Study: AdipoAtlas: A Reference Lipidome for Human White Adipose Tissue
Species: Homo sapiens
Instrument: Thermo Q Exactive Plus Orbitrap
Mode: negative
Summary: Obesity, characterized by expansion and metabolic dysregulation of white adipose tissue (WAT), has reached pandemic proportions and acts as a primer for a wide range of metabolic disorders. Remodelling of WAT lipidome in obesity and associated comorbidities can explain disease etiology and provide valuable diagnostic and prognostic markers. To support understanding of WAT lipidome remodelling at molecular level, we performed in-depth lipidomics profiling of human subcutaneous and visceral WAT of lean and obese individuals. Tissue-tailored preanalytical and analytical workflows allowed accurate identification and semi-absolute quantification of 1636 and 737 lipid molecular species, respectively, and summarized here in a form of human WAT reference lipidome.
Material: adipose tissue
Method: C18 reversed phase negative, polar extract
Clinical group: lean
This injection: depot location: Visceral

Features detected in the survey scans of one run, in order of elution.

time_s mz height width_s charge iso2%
670 396.891 6.5e4 110 - -
670 364.938 6.1e4 108 - -
670 288.936 1.3e5 112 - -
670 502.411 1.0e5 11 - -
670 363.941 5.4e4 66 - -
670 404.882 3.5e4 90 - -
670 616.358 3.5e4 10 - -
671 640.839 6.4e4 93 - -
672 642.374 4.4e4 9 1 -
673 503.415 3.7e4 10 - -
674 625.383 2.4e5 9 1 8
674 615.355 9.0e4 11 - -
675 443.247 4.1e4 11 - -
677 134.866 3.8e5 6 - -
677 323.909 3.9e4 106 - -
678 234.761 9.6e4 92 - -
679 239.949 4.3e4 86 - -
679 364.878 4.0e4 113 - -
681 370.887 7.5e4 113 - -
681 989.599 4.6e4 7 1 -
681 708.826 4.0e4 85 - -
684 232.764 1.3e5 89 - -
684 395.908 6.0e4 110 - -
685 296.951 5.2e4 112 - -
685 430.860 3.7e4 109 - -
685 479.320 9.9e4 11 1 -
685 492.899 7.1e4 109 1 -
686 142.896 8.0e4 582 - -
686 333.898 3.6e4 61 - -
686 244.888 5.8e4 161 - -
687 504.864 1.2e5 108 - -
687 170.944 8.3e4 117 - -
687 284.925 4.9e4 95 - -
688 436.877 1.4e5 112 - -
688 509.330 8.2e4 9 - -
688 447.909 5.2e4 108 - -
689 296.890 7.3e4 113 - -
690 134.865 1.1e6 64 - -
691 368.889 2.1e5 114 - -
691 230.766 1.2e5 91 - -
691 236.759 3.7e4 29 - -
692 146.966 1.2e5 92 - -
692 148.950 7.1e4 113 - -
692 328.904 4.8e4 114 - -
692 327.921 4.6e4 111 - -
694 134.866 3.6e5 6 - -
695 582.820 3.4e4 106 - -
695 228.963 7.7e4 95 - -
695 463.896 3.9e4 110 - -
697 442.894 1.6e5 113 1 -
697 424.912 8.3e4 112 - -
697 333.938 9.0e4 114 - -
697 197.963 6.4e4 112 - -
697 613.149 4.0e4 6 - -
697 611.152 3.6e4 10 - -
698 578.869 7.8e4 109 - -
698 566.834 3.8e4 103 - -
698 294.953 2.8e5 114 - -
698 572.852 9.2e4 107 - -
698 376.903 6.6e4 112 - -
698 469.913 5.0e4 110 - -
698 354.909 3.7e4 91 - -
699 362.941 3.4e5 112 - -
699 510.881 1.3e5 112 - -
699 516.253 4.6e4 8 - -
700 438.874 5.4e4 109 - -
701 380.863 3.6e4 116 - -
702 216.937 6.7e4 101 - -
703 352.912 7.8e4 110 - -
704 265.951 5.7e4 115 - -
705 378.918 9.7e5 116 1 -
705 508.876 2.0e5 109 - -
705 372.901 1.5e5 114 - -
705 644.851 1.1e5 105 - -
705 712.839 6.4e4 99 - -
705 402.885 5.4e4 111 - -
705 512.878 4.6e4 103 - -
705 628.873 3.9e4 82 - -
705 446.906 5.9e5 112 - -
705 514.893 4.8e5 110 - -
705 531.883 4.0e4 98 - -
705 498.847 3.9e4 91 - -
708 316.887 9.5e4 371 - -
708 462.880 7.5e4 113 - -
709 555.264 6.3e5 9 1 12
709 582.881 3.0e5 107 - -
709 576.864 1.8e5 107 - -
709 650.868 1.7e5 107 - -
709 472.382 6.4e4 7 - -
709 588.837 5.4e4 110 - -
709 780.826 4.6e4 32 - -
710 586.378 1.1e5 14 - -
710 656.885 9.0e4 73 - -
710 656.825 3.8e4 84 - -
711 499.401 7.6e4 11 - -
711 646.856 4.8e4 105 - -
711 430.928 1.0e5 112 - -
712 588.898 1.9e5 106 - -
712 540.388 1.2e5 11 1 -
712 530.867 9.5e4 109 - -
712 718.856 9.2e4 84 - -
712 498.916 7.2e4 107 - -
712 571.318 6.5e4 12 1 -
712 604.872 5.6e4 108 - -
712 734.829 4.1e4 16 - -
712 516.426 3.5e4 12 - -
712 489.391 7.2e5 11 1 6
712 913.583 3.6e5 7 1 -
712 426.395 3.2e5 8 1 -
712 520.910 3.2e5 109 1 -
712 498.397 2.3e5 10 - -
712 542.364 9.4e4 11 1 -
712 520.849 7.1e4 114 - -
712 526.866 6.5e4 102 - -
712 724.873 5.9e4 24 - -
712 561.289 5.9e4 15 - -
712 566.903 5.7e4 108 - -
712 786.843 5.6e4 27 - -
712 515.897 5.3e4 105 1 -
712 666.842 4.9e4 76 - -
712 583.884 4.3e4 106 1 -
712 634.890 4.2e4 48 - -
713 134.866 7.1e5 9 - -
713 536.884 7.4e4 99 - -
713 154.924 3.7e4 14 - -
713 175.959 1.3e5 845 - -
713 497.401 5.5e4 9 - -
713 537.900 3.5e4 64 - -
713 380.923 3.5e4 26 - -
714 587.381 4.4e4 13 - -
715 598.855 6.7e4 108 - -
715 401.925 5.9e4 112 - -
715 594.854 3.8e4 85 - -
718 444.891 5.8e4 113 - -
718 560.886 6.1e4 109 - -
718 494.339 5.9e4 10 - -
719 453.926 4.7e4 107 - -
720 216.937 5.8e4 11 - -
720 374.906 1.9e5 116 - -
720 493.336 1.8e5 10 - -
720 433.332 3.6e4 9 - -
722 963.611 5.8e4 8 1 -
722 302.899 5.5e4 115 - -
724 951.576 1.2e5 9 1 46
724 915.599 4.3e5 8 1 21
724 762.540 5.3e4 15 - -
725 961.604 2.8e5 8 1 -
725 311.934 5.6e4 115 - -
725 356.888 4.1e4 71 - -
725 978.595 3.7e4 8 1 -
725 298.887 4.8e4 112 - -
731 204.124 4.6e4 18 - -
732 754.162 4.2e4 18 - -
733 516.427 2.2e5 9 1 -
733 506.398 1.0e5 9 1 35
733 505.332 5.7e4 9 1 -
733 160.974 4.9e4 17 - -
733 115.021 3.9e4 12 - -
733 113.926 3.4e4 21 - -
733 116.928 2.9e5 62 - -
733 159.939 7.2e4 12 - -
733 352.255 6.9e4 11 - -
733 418.247 5.9e4 12 - -
733 652.465 5.5e4 9 1 -
733 398.248 4.5e4 11 - -
734 186.929 2.4e5 567 - -
734 116.921 1.3e5 19 - -
734 534.223 3.6e4 15 - -
735 550.200 7.8e4 12 - -
735 414.225 7.3e4 11 - -
735 384.193 5.1e4 9 - -
735 117.919 4.1e4 13 - -
736 160.935 2.6e5 13 - -
736 618.188 9.6e4 15 - -
736 482.213 9.3e4 11 1 -
736 101.934 8.8e4 16 - -
736 265.148 4.6e4 11 - -
736 446.242 4.3e4 13 - -
736 556.217 3.8e4 9 1 -
736 420.242 3.7e4 9 - -
736 403.167 3.4e4 11 - -
736 115.921 1.0e6 25 - -
736 100.933 6.5e5 27 - -
736 284.267 4.1e5 10 1 -
736 466.235 6.6e4 13 - -
737 601.383 6.0e5 9 1 7
737 624.205 3.6e4 12 - -
737 591.354 8.1e5 9 1 29
737 618.373 3.4e5 9 1 7
737 159.975 1.8e5 18 1 -
737 283.264 1.5e5 11 - -
738 156.981 7.5e4 18 - -
738 164.947 8.5e4 379 - -
738 602.210 4.0e4 15 - -
739 686.175 4.7e4 16 - -
741 413.195 6.6e4 15 - -
741 449.309 4.6e4 9 - -
747 507.351 4.7e4 13 - -
748 617.370 6.7e5 10 - -
748 644.389 3.1e5 10 - -
748 619.367 2.0e5 10 1 -
750 645.392 9.5e4 10 - -
752 447.909 5.6e4 27 - -
752 134.866 4.6e5 12 - -
753 955.594 1.1e5 6 1 -
753 358.861 4.0e4 19 - -
753 461.364 3.9e4 9 - -
753 486.416 6.0e4 12 1 -
753 724.872 4.5e4 24 - -
754 158.978 7.3e5 5 - -
754 380.863 3.6e4 30 - -
755 604.872 5.5e4 26 - -
755 656.825 3.6e4 24 - -
756 634.890 3.5e4 16 - -
757 444.891 6.1e4 28 - -
757 215.868 4.7e4 26 - -
758 553.249 5.8e4 8 1 -
758 463.896 4.1e4 26 - -
758 666.842 4.0e4 25 - -
759 656.885 8.4e4 26 - -
759 498.847 4.0e4 21 - -
759 169.833 3.5e4 23 - -
760 958.613 9.0e4 8 1 -
760 578.869 8.6e4 25 - -
760 646.856 4.8e4 26 - -
760 531.883 3.6e4 22 - -
760 712.838 6.7e4 24 - -
761 520.849 6.7e4 26 - -
761 566.834 3.6e4 19 - -
761 504.864 1.5e5 25 - -
761 372.901 1.4e5 187 - -
761 957.609 1.3e5 8 - -
761 230.766 1.2e5 18 - -
761 572.851 1.0e5 24 - -
761 512.878 5.0e4 24 - -
761 298.887 4.7e4 30 - -
761 786.843 4.6e4 21 - -
761 708.826 4.0e4 23 - -
761 780.826 3.9e4 23 - -
761 243.953 3.7e4 15 - -
762 102.957 4.0e5 397 - -
762 469.913 4.5e4 21 - -
762 574.848 3.4e4 23 - -
763 216.937 6.6e4 29 - -
763 640.839 6.0e4 24 - -
763 506.861 5.6e4 17 - -
763 594.854 3.6e4 27 - -
763 364.877 3.6e4 28 - -
763 170.833 4.5e4 17 - -
764 234.761 8.7e4 17 - -
764 718.855 8.7e4 25 - -
764 226.963 6.3e4 123 - -
764 167.837 4.0e4 24 - -
764 158.978 6.4e5 31 - -
764 288.936 1.1e5 198 - -
765 507.349 9.6e4 11 1 -
768 409.311 8.0e4 13 1 -
771 134.865 1.2e6 4 - -
771 178.978 4.5e5 127 - -
772 593.406 1.1e5 12 1 -
772 681.474 5.2e4 14 1 33
772 896.468 4.4e4 18 - -
772 631.479 7.5e4 7 - -
772 828.481 7.4e4 13 1 -
773 694.512 3.4e4 13 - -
773 920.547 7.7e4 10 - -
773 843.524 4.0e4 10 - -
773 889.448 4.0e4 9 1 -
774 134.866 4.1e5 3 - -
775 134.865 1.0e6 9 - -
775 918.541 6.0e5 9 1 -
775 759.490 3.3e5 15 1 10
775 840.524 3.0e5 9 1 29
775 511.238 1.9e5 9 1 -
775 804.546 1.9e5 9 1 17
775 986.528 1.6e5 10 1 15
775 827.478 1.5e5 17 - -
775 895.465 8.6e4 18 - -
775 867.543 7.0e4 8 - -
775 908.512 5.9e4 10 1 -
775 1054.515 5.2e4 10 - -
775 821.461 4.3e4 10 1 -
775 963.452 4.1e4 15 - -
775 957.435 4.0e4 10 - -
777 173.926 5.1e4 167 - -
779 216.937 3.8e4 4 - -
783 717.519 3.7e4 16 - -
786 216.937 5.2e4 7 - -
786 172.958 7.6e4 6 - -
788 146.966 1.2e5 21 - -
792 637.432 6.2e4 9 1 -
798 643.496 6.8e4 11 - -
798 750.422 4.8e4 9 1 41
798 740.462 4.2e4 11 - -
798 714.496 3.8e4 10 - -
798 772.462 3.6e4 8 - -
798 134.865 1.2e6 12 - -
798 705.490 4.0e5 11 1 10
798 824.475 2.8e5 10 1 12
798 802.478 2.2e5 12 1 14
798 746.459 1.4e5 9 1 -
798 814.446 5.7e4 7 1 -
798 818.458 4.0e4 7 - -
799 642.493 1.7e5 10 - -
800 740.393 3.4e4 11 1 -
800 446.376 3.5e4 13 - -
803 134.866 5.3e5 17 - -
811 264.934 5.2e4 149 - -
812 400.909 8.1e4 149 - -
813 119.947 9.3e4 62 - -
813 463.896 4.1e4 78 - -
813 364.938 7.2e4 94 - -
813 438.874 5.7e4 89 - -
813 354.909 4.6e4 66 - -
813 215.868 4.1e4 57 - -
813 817.503 3.8e4 7 1 -
814 384.875 8.8e4 119 - -
814 379.922 8.1e4 148 - -
814 370.886 7.5e4 118 - -
814 634.821 3.4e4 61 - -
814 197.963 7.5e4 69 - -
815 318.952 4.2e4 81 - -
815 134.875 3.9e4 54 - -
815 537.900 3.7e4 68 - -
815 234.761 9.3e4 78 - -
815 582.820 3.4e4 56 - -
816 378.918 1.1e6 198 - -
816 530.867 8.4e4 114 - -
816 492.899 8.0e4 145 - -
816 189.008 5.6e4 155 - -
816 506.861 5.3e4 73 - -
816 170.833 4.6e4 53 - -
816 121.944 3.6e4 57 - -
817 588.837 6.0e4 94 - -
817 396.891 5.7e4 118 - -
817 498.847 4.0e4 66 - -
817 225.897 3.8e4 26 - -
818 310.931 8.7e5 229 - -
818 158.978 6.8e5 40 - -
818 576.864 1.7e5 117 - -
818 300.902 1.5e5 148 - -
818 436.877 1.5e5 147 - -
818 333.938 8.8e4 113 - -
818 352.912 8.0e4 81 - -
818 462.880 7.6e4 115 - -
818 520.849 7.5e4 98 - -
818 216.937 7.3e4 22 - -
818 598.854 7.3e4 94 - -
818 560.886 7.0e4 95 - -
818 453.926 5.8e4 110 - -
818 302.899 5.6e4 122 - -
818 284.924 5.6e4 58 - -
818 230.900 3.7e4 65 - -
819 508.876 1.9e5 181 - -
820 265.950 6.4e4 84 - -
820 380.863 4.3e4 63 - -
820 510.881 1.5e5 110 1 -
820 577.198 4.8e4 10 1 -
820 328.904 4.0e4 81 - -
821 469.913 5.2e4 80 - -
821 364.877 4.9e4 84 - -
821 374.906 2.3e5 149 - -
821 440.889 2.2e5 184 - -
821 232.764 1.2e5 81 - -
821 566.834 3.8e4 82 - -
822 444.891 6.6e4 84 - -
822 228.903 5.6e4 61 - -
823 180.973 6.6e5 291 - -
823 254.917 2.4e5 562 - -
823 104.954 1.6e5 175 - -
823 640.839 7.3e4 73 - -
823 531.883 3.9e4 76 - -
823 334.897 3.7e4 86 - -
823 358.861 3.7e4 59 - -
823 218.934 3.7e4 55 - -
823 296.890 8.6e4 82 - -
823 714.844 4.0e4 74 - -
823 144.895 4.0e4 95 - -
823 239.949 4.0e4 59 - -
827 243.953 3.5e4 52 - -
828 158.978 6.6e5 14 - -
828 102.957 4.4e5 145 - -
828 148.950 6.5e4 100 - -
828 356.924 6.4e4 187 - -
828 432.865 4.0e4 80 - -
828 230.766 1.2e5 78 - -
829 446.906 6.2e5 156 - -
829 238.932 3.5e5 160 - -
829 129.976 3.3e5 153 - -
829 442.894 1.9e5 114 - -
829 191.946 1.1e5 125 - -
829 572.851 1.0e5 98 - -
829 376.903 8.4e4 93 - -
829 424.911 8.1e4 151 - -
829 621.437 5.0e4 10 1 -
829 368.889 2.3e5 119 - -
829 578.869 1.1e5 98 - -
829 317.951 9.4e4 191 - -
829 604.872 6.9e4 91 - -
829 385.939 6.8e4 116 - -
